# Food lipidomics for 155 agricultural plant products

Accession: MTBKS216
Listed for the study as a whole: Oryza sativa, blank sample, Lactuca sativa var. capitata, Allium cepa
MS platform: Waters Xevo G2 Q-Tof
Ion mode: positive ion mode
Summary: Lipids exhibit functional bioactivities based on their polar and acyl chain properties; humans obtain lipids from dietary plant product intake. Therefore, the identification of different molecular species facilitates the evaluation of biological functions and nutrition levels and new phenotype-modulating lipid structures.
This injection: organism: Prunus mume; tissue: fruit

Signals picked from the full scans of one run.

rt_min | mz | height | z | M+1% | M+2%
5.83 | 871.5721 | 3.7e2 | - | - | -
5.83 | 605.4730 | 3.6e2 | - | - | -
5.83 | 740.6346 | 1.3e3 | 1 | 53 | -
5.83 | 573.4959 | 7.2e2 | - | - | -
5.83 | 392.2865 | 6.6e2 | - | - | -
5.83 | 787.5897 | 4.8e2 | - | - | -
5.84 | 620.5155 | 1.0e3 | - | - | -
5.84 | 835.6441 | 7.9e2 | 1 | 76 | -
5.84 | 710.6740 | 3.9e2 | - | - | -
5.84 | 759.5624 | 1.1e3 | - | - | -
5.84 | 670.6051 | 4.0e2 | - | - | -
5.84 | 745.5547 | 3.6e2 | - | - | -
5.84 | 509.4935 | 1.4e3 | - | - | -
5.84 | 171.1488 | 6.3e2 | - | - | -
5.84 | 844.7291 | 5.8e2 | - | - | -
5.84 | 643.6093 | 4.3e2 | - | - | -
5.84 | 810.6153 | 3.9e2 | - | - | -
5.85 | 655.6317 | 1.3e3 | - | - | -
5.85 | 527.5162 | 7.7e2 | - | - | -
5.85 | 620.5407 | 5.7e2 | - | - | -
5.85 | 779.5380 | 5.6e2 | - | - | -
5.85 | 815.6427 | 5.0e2 | - | - | -
5.85 | 629.6012 | 3.7e2 | - | - | -
5.85 | 1057.7474 | 7.2e2 | - | - | -
5.85 | 1054.7824 | 7.2e2 | - | - | -
5.85 | 605.5044 | 6.6e2 | - | - | -
5.85 | 706.6350 | 4.5e2 | - | - | -
5.85 | 603.5381 | 3.7e2 | - | - | -
5.87 | 642.5990 | 1.2e3 | - | - | -
5.87 | 597.5481 | 1.2e3 | - | - | -
5.87 | 640.5792 | 1.1e3 | - | - | -
5.87 | 616.5787 | 9.8e2 | - | - | -
5.87 | 632.5087 | 8.1e2 | - | - | -
5.87 | 712.4914 | 7.2e2 | - | - | -
5.87 | 692.5154 | 6.0e2 | - | - | -
5.87 | 395.3681 | 4.8e2 | - | - | -
5.87 | 694.6723 | 4.5e2 | - | - | -
5.87 | 565.5204 | 4.3e2 | - | - | -
5.87 | 125.1065 | 3.9e2 | - | - | -
5.88 | 631.5066 | 1.2e3 | - | - | -
5.88 | 169.1330 | 9.6e2 | - | - | -
5.88 | 635.4927 | 9.2e2 | - | - | -
5.88 | 759.2216 | 8.5e2 | - | - | -
5.88 | 688.6116 | 6.9e2 | - | - | -
5.91 | 606.5404 | 9.7e2 | - | - | -
5.91 | 878.7100 | 9.0e2 | 1 | 42 | -
5.91 | 871.6580 | 8.8e2 | - | - | -
5.91 | 760.2231 | 8.8e2 | - | - | -
5.91 | 1261.7465 | 6.9e2 | - | - | -
5.91 | 868.6860 | 5.4e2 | - | - | -
5.92 | 640.5881 | 1.1e3 | - | - | -
5.92 | 874.6954 | 7.1e2 | - | - | -
5.92 | 128.1089 | 5.3e2 | - | - | -
5.92 | 725.6982 | 5.2e2 | - | - | -
5.92 | 191.1796 | 5.1e2 | - | - | -
5.92 | 754.7075 | 5.0e2 | - | - | -
5.92 | 658.5696 | 3.9e2 | - | - | -
5.94 | 716.5278 | 1.0e3 | - | - | -
5.94 | 799.6424 | 9.9e2 | 1 | 37 | -
5.94 | 798.6363 | 9.3e2 | - | - | -
5.94 | 724.6792 | 8.9e2 | - | - | -
5.94 | 898.7149 | 6.5e2 | - | - | -
5.94 | 692.6516 | 5.9e2 | - | - | -
5.94 | 709.6008 | 4.6e2 | - | - | -
5.94 | 692.5123 | 4.2e2 | - | - | -
5.94 | 766.6533 | 3.8e2 | - | - | -
5.94 | 1060.7979 | 3.3e2 | - | - | -
5.95 | 859.7226 | 1.4e3 | 1 | 36 | -
5.95 | 874.7387 | 1.2e3 | - | - | -
5.95 | 632.5663 | 4.1e2 | - | - | -
5.95 | 714.5118 | 4.0e2 | - | - | -
5.97 | 553.5204 | 1.4e3 | - | - | -
5.97 | 689.4821 | 8.6e2 | - | - | -
5.97 | 425.2879 | 6.2e2 | - | - | -
5.97 | 371.3200 | 5.0e2 | - | - | -
5.97 | 716.4969 | 3.3e2 | - | - | -
5.99 | 1051.7483 | 1.3e3 | 1 | 84 | -
5.99 | 757.5708 | 8.9e2 | - | - | -
6.00 | 973.6455 | 9.7e2 | 1 | 59 | -
6.00 | 537.5203 | 5.8e2 | - | - | -
6.00 | 912.7308 | 5.6e2 | - | - | -
6.00 | 945.5801 | 4.8e2 | - | - | -
6.00 | 427.3678 | 3.8e2 | - | - | -
6.00 | 695.5957 | 3.5e2 | - | - | -
6.01 | 591.5320 | 9.1e2 | - | - | -
6.01 | 785.5894 | 3.8e2 | - | - | -
6.02 | 383.3626 | 1.4e3 | - | - | -
6.02 | 147.9320 | 1.2e3 | - | - | -
6.02 | 912.7093 | 1.0e3 | - | - | -
6.03 | 710.4597 | 6.0e2 | - | - | -
6.03 | 689.4985 | 5.8e2 | - | - | -
6.03 | 779.5407 | 4.4e2 | - | - | -
6.03 | 821.6730 | 4.4e2 | - | - | -
6.04 | 170.1281 | 9.5e2 | - | - | -
6.04 | 867.6861 | 5.2e2 | - | - | -
6.04 | 552.4394 | 4.3e2 | - | - | -
6.05 | 782.6459 | 1.4e3 | 1 | 63 | -
6.05 | 747.6042 | 1.3e3 | - | - | -
6.05 | 395.3611 | 9.6e2 | - | - | -
6.05 | 838.6573 | 6.4e2 | - | - | -
6.05 | 699.2583 | 5.2e2 | - | - | -
6.05 | 712.5026 | 3.8e2 | - | - | -
6.05 | 787.6022 | 3.6e2 | - | - | -
6.05 | 823.6205 | 1.1e3 | - | - | -
6.05 | 821.6953 | 4.2e2 | - | - | -
6.05 | 671.5746 | 4.1e2 | - | - | -
6.06 | 824.6591 | 1.3e3 | - | - | -
6.06 | 858.7312 | 8.3e2 | 1 | 44 | -
6.06 | 519.4778 | 5.2e2 | - | - | -
6.06 | 575.4909 | 4.1e2 | - | - | -
6.07 | 439.3557 | 1.0e3 | - | - | -
6.07 | 840.6306 | 9.0e2 | - | - | -
6.07 | 691.5163 | 8.4e2 | - | - | -
6.07 | 736.6270 | 7.1e2 | - | - | -
6.07 | 784.6476 | 6.8e2 | - | - | -
6.07 | 863.6483 | 5.8e2 | - | - | -
6.07 | 181.1205 | 5.1e2 | - | - | -
6.07 | 553.4377 | 4.9e2 | - | - | -
6.07 | 796.6573 | 4.8e2 | - | - | -
6.07 | 718.5337 | 4.1e2 | - | - | -
6.07 | 910.6988 | 3.6e2 | - | - | -
6.07 | 680.5877 | 8.5e2 | - | - | -
6.07 | 689.4770 | 6.6e2 | - | - | -
6.07 | 688.4844 | 1.4e3 | - | - | -
6.07 | 829.6471 | 8.1e2 | - | - | -
6.07 | 784.6589 | 6.2e2 | - | - | -
6.07 | 1073.7989 | 4.6e2 | - | - | -
6.07 | 897.7236 | 4.5e2 | - | - | -
6.07 | 852.6865 | 4.0e2 | - | - | -
6.07 | 671.4591 | 3.6e2 | - | - | -
6.07 | 848.6634 | 3.3e2 | - | - | -
6.08 | 784.5959 | 9.7e2 | - | - | -
6.09 | 190.9575 | 1.0e3 | - | - | -
6.09 | 215.0167 | 9.1e2 | - | - | -
6.09 | 425.3726 | 7.2e2 | - | - | -
6.09 | 785.6480 | 6.6e2 | - | - | -
6.09 | 749.6262 | 6.2e2 | - | - | -
6.09 | 396.3665 | 3.4e2 | - | - | -
6.10 | 845.7177 | 9.4e2 | - | - | -
6.10 | 111.0908 | 5.9e2 | - | - | -
6.10 | 151.1256 | 4.5e2 | - | - | -
6.10 | 810.6798 | 4.3e2 | - | - | -
6.11 | 1054.7910 | 1.2e3 | - | - | -
6.11 | 707.6121 | 8.0e2 | - | - | -
6.11 | 714.4981 | 6.2e2 | - | - | -
6.11 | 1078.7522 | 3.8e2 | - | - | -
6.11 | 821.6611 | 3.8e2 | - | - | -
6.12 | 875.5723 | 1.1e3 | - | - | -
6.12 | 707.5888 | 8.0e2 | - | - | -
6.12 | 722.6452 | 6.2e2 | - | - | -
6.12 | 872.4422 | 6.0e2 | - | - | -
6.12 | 845.6941 | 4.6e2 | - | - | -
6.12 | 183.1488 | 4.2e2 | - | - | -
6.12 | 882.7100 | 4.2e2 | - | - | -
6.12 | 780.5584 | 4.1e2 | - | - | -
6.12 | 780.6534 | 3.3e2 | - | - | -
6.14 | 1055.7908 | 1.4e3 | - | - | -
6.14 | 1027.7451 | 1.3e3 | - | - | -
6.14 | 884.6705 | 6.9e2 | - | - | -
6.14 | 1074.8267 | 6.8e2 | - | - | -
6.14 | 723.6302 | 5.9e2 | - | - | -
6.14 | 757.5725 | 5.5e2 | - | - | -
6.14 | 779.5238 | 4.4e2 | - | - | -
6.16 | 679.5965 | 1.1e3 | - | - | -
6.16 | 705.6034 | 1.1e3 | - | - | -
6.16 | 888.7387 | 7.7e2 | - | - | -
6.16 | 1028.7689 | 4.3e2 | - | - | -
6.16 | 902.7238 | 4.2e2 | - | - | -
6.16 | 1027.7161 | 3.7e2 | - | - | -
6.16 | 692.5209 | 3.7e2 | - | - | -
6.19 | 846.7173 | 9.1e2 | - | - | -
6.19 | 870.7196 | 8.6e2 | - | - | -
6.19 | 798.6760 | 6.8e2 | - | - | -
6.19 | 634.5796 | 6.7e2 | - | - | -
6.19 | 423.3693 | 4.6e2 | - | - | -
6.19 | 853.6244 | 3.4e2 | - | - | -
6.21 | 902.7513 | 9.6e2 | - | - | -
6.21 | 732.6101 | 8.4e2 | - | - | -
6.21 | 910.7374 | 7.5e2 | - | - | -
6.21 | 549.5200 | 6.4e2 | - | - | -
6.21 | 849.6805 | 5.1e2 | - | - | -
6.21 | 691.5067 | 4.9e2 | - | - | -
6.21 | 861.7383 | 3.8e2 | - | - | -
6.21 | 279.1613 | 3.7e2 | - | - | -
6.21 | 897.6845 | 3.5e2 | - | - | -
6.21 | 896.6855 | 3.3e2 | - | - | -
6.24 | 923.7136 | 1.0e3 | - | - | -
6.24 | 1460.9727 | 8.8e2 | - | - | -
6.24 | 1054.7676 | 8.5e2 | - | - | -
6.24 | 190.9529 | 7.4e2 | - | - | -
6.24 | 841.6682 | 6.8e2 | - | - | -
6.24 | 925.7344 | 6.1e2 | - | - | -
6.26 | 847.6566 | 1.3e3 | 1 | 75 | -
6.26 | 698.6014 | 5.9e2 | - | - | -
6.26 | 338.3400 | 5.5e2 | - | - | -
6.26 | 191.1803 | 4.8e2 | - | - | -
6.26 | 781.5636 | 4.5e2 | - | - | -
6.26 | 898.7213 | 4.1e2 | - | - | -
6.28 | 712.6111 | 7.5e2 | 1 | 51 | -
6.28 | 842.6563 | 7.1e2 | - | - | -
